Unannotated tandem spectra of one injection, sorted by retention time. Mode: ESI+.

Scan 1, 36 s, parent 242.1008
strong (>30%): 123.1178 127.0558 151.1253 169.9172 174.0430 177.0003 180.1042 193.9039 194.0737 195.0202 209.0298 214.9572 218.0386

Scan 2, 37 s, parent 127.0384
strong (>30%): 84.9608 127.0373
medium (5-30%): 109.0331 109.0612

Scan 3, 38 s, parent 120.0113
strong (>30%): 96.9963 97.9894 105.0212 117.0449 118.0421 120.0105
medium (5-30%): 94.0653 100.0688

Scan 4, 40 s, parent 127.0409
strong (>30%): 84.9593 127.0382
medium (5-30%): 102.9746 114.0457 120.9765
weak (<5%): 84.0419 100.0234 103.9756 108.9956 109.0299 117.9358

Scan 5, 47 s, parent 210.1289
strong (>30%): 208.1476 210.1275
medium (5-30%): 123.0112 154.0199 154.0603 169.0561 170.0160 176.9826 177.0519 177.9776 182.9996 190.0011 198.9608 207.1186

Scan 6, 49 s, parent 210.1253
strong (>30%): 84.0797 88.0803 108.0810 135.9868 143.9924 155.0553 175.0070 186.0724 186.9666 193.0846 196.9780 203.9414 210.1269
medium (5-30%): 98.9752 188.9606

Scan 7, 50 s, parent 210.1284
strong (>30%): 193.1269 210.1272
medium (5-30%): 83.0225 93.0208 97.9945 105.0301 120.9842 142.0981 149.0594 167.0768 175.1230 180.0819 186.9590 187.0668 191.1427 195.0804 199.0313 204.9834

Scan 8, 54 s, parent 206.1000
strong (>30%): 146.0596 188.0706
medium (5-30%): 118.0663 144.0798 159.0903 170.0603 189.0720
weak (<5%): 115.0521 116.0487 117.0556 130.0657 132.0808 142.0654 143.0738 146.0268 147.0618 160.0721 206.1020

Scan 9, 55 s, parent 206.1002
strong (>30%): 146.0602 188.0702
medium (5-30%): 118.0647 132.0798 143.0726 144.0800 159.0918 170.0601 189.0735
weak (<5%): 115.0566 119.0690 130.0617 142.0668 145.0870 147.0641 188.0372 190.0752 206.0984

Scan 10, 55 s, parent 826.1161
strong (>30%): 622.0307
medium (5-30%): 188.0688 205.0891 540.0049 558.0030 621.9574 623.0250 624.0277 678.5154
weak (<5%): 146.0619 477.9773 534.4603 538.9929 559.6445 620.4194 628.1736 629.9049 677.2607

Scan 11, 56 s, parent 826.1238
strong (>30%): 622.0284
medium (5-30%): 188.0679 205.0974 277.8676 357.3650 540.0118 557.8820 605.0063 621.9613 623.0356 640.7213
weak (<5%): 116.0563 168.9725 507.7799 543.1017 669.4988 688.8832 700.9930

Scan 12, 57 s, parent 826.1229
strong (>30%): 205.0974 622.0309
medium (5-30%): 188.0699 203.0497 206.1053 480.2362 621.8011 621.9191 621.9657 623.0271 645.7775 679.7573
weak (<5%): 162.9655 350.8338 539.9811 602.0351 687.6452 722.4653

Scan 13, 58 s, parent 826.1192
strong (>30%): 205.0979 622.0291
medium (5-30%): 99.9464 188.0721 250.1545 475.9907 623.0364 652.0758 747.0349
weak (<5%): 168.9723 205.2526 246.9219 406.0272 431.4902 540.0114 651.9071 678.3246 679.0999

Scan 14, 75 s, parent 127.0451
strong (>30%): 84.9597
medium (5-30%): 82.0637 97.9893 102.9712 109.0468

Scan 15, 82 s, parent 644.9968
strong (>30%): 134.9807 186.9528 337.3608 367.9669 371.9839 374.0580 374.7347 377.3243 455.9142 480.0462 515.6556 519.3466 525.8087 532.8347 556.6122 572.9582 597.6721 622.0270

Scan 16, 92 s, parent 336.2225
strong (>30%): 206.1162 336.2273
medium (5-30%): 121.0663 207.1201 282.0273
weak (<5%): 149.0609 163.0471 188.1771 202.1588 202.8104 210.0432 220.0251 265.0164 282.0007 282.0592 300.0309 313.2239 319.2031

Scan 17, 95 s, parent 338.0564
strong (>30%): 206.1163 336.2279
medium (5-30%): 207.1217 282.0281 300.0389 336.1818 338.0533
weak (<5%): 107.0488 114.0853 121.0616 149.0598 174.0223 188.1746 202.0101 256.0538 264.0211 277.2059 319.2039

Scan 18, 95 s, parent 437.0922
strong (>30%): 230.0425
medium (5-30%): 119.8564 214.0655 224.0487 228.0680 238.9784 250.0051 259.0785 272.0367 282.0283 295.1861 303.1837 338.2018 360.1961 365.9679 369.4539 415.0315 416.0210

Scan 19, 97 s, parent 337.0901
strong (>30%): 206.1170
medium (5-30%): 151.0833 163.0946 188.0275 207.1264 210.0428 238.0304 243.9607 246.0060 252.0057 256.0495 273.0047 282.0301 283.0299 301.0512 311.0354 316.9191 322.3562

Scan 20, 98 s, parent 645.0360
strong (>30%): 230.1216 279.0371 307.9738 328.9503 342.0592 356.1912 356.9601 437.1155 437.9095 439.8736 477.9191 494.0442 514.2294 518.9409 537.1954 565.2038 574.5297 577.2232

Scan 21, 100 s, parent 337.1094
strong (>30%): 337.1063
medium (5-30%): 135.1184 139.8814 155.0684 191.0440 197.1519 206.1177 232.9834 248.8949 251.0413 253.1815 260.1125 275.1485 282.0096 283.0024 313.1678 313.2131 314.2098

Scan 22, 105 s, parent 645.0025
strong (>30%): 262.0613 283.9840 307.7878 310.9980 362.3446 370.9252 385.4640 416.9493 462.8189 468.8553 481.7982 513.5063 517.7782 542.1689 559.0586 585.1124 602.0439 645.0040

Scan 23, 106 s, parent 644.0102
strong (>30%): 644.0126
medium (5-30%): 312.8763 408.0245 416.2368 450.3651 502.8840 505.1951 509.4359 515.0469 641.0039 641.9062
weak (<5%): 349.0041 478.2047 510.9244 517.0029 566.5892 588.7977 622.0284

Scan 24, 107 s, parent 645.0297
strong (>30%): 130.0766 224.0248 260.9637 326.9812 386.9424 387.8304 407.9632 416.5127 466.0244 478.8979 527.0958 542.0515 554.8624 560.3949 568.5316 581.0023 583.5096 640.7629

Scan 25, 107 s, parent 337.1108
strong (>30%): 160.0307 170.1554 201.9420 206.0871 206.1134 206.9687 228.9736 263.9795 278.9455 282.0289 287.1367 291.1460 299.2344 303.9226 305.2060 324.0695 329.9963 330.9174

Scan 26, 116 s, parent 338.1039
strong (>30%): 193.0052 331.2133 338.1085
medium (5-30%): 134.9992 151.0141 169.0238 173.0092 187.0649 191.0256 191.9432 198.9683 213.9998 216.0585 229.0217 263.0098 297.1071 313.1949 321.2838

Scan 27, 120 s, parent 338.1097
strong (>30%): 129.9343 176.0960 182.0737 187.0470 219.9794 331.2184 336.2179 338.1091
medium (5-30%): 167.1068 177.0149 184.9846 196.9467 254.9824 255.9662 292.9873 306.7329 314.0283 314.8815

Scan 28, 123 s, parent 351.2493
strong (>30%): 206.1177 351.2478
medium (5-30%): 81.9234 86.0949 131.0015 150.9940 182.0798 200.0747 219.0498 243.0831 243.1538 251.1320 252.9503 256.9823 287.1369 302.9543 335.1192 339.0033

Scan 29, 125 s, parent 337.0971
strong (>30%): 133.0875 161.9566 163.9964 184.9895 199.0624 204.1257 217.9905 219.1275 230.9128 240.0500 254.9241 258.1449 266.0884 271.0054 285.1151 296.9257 297.9580 310.1248

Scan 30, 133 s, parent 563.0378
strong (>30%): 293.0119
medium (5-30%): 156.0134 271.0377 292.9653 294.0190 295.0090 311.0151 362.9987 507.9211
weak (<5%): 177.9670 213.0895 304.1555 313.1955 339.2231 441.6714 481.9813 503.9593 535.2090

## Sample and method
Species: Homo sapiens
Instrument: impact
Preparation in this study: Dry fecal swabs extracted with ethanol-water (9:1), internal standards sulfamethizole and sulfachloropyridazine; C18 reverse-phase UHPLC, Bruker Maxis Impact HD, ESI positive LC-MS/MS.
Study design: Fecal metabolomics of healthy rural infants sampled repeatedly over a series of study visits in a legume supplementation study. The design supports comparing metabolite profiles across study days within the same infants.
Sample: extract: ethanol-water (9:1); method: C18 reverse phase, ESI positive, Maxis Impact HD; time: day 24; material: feces; clinical group: healthy
Data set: Malawi Legume Study
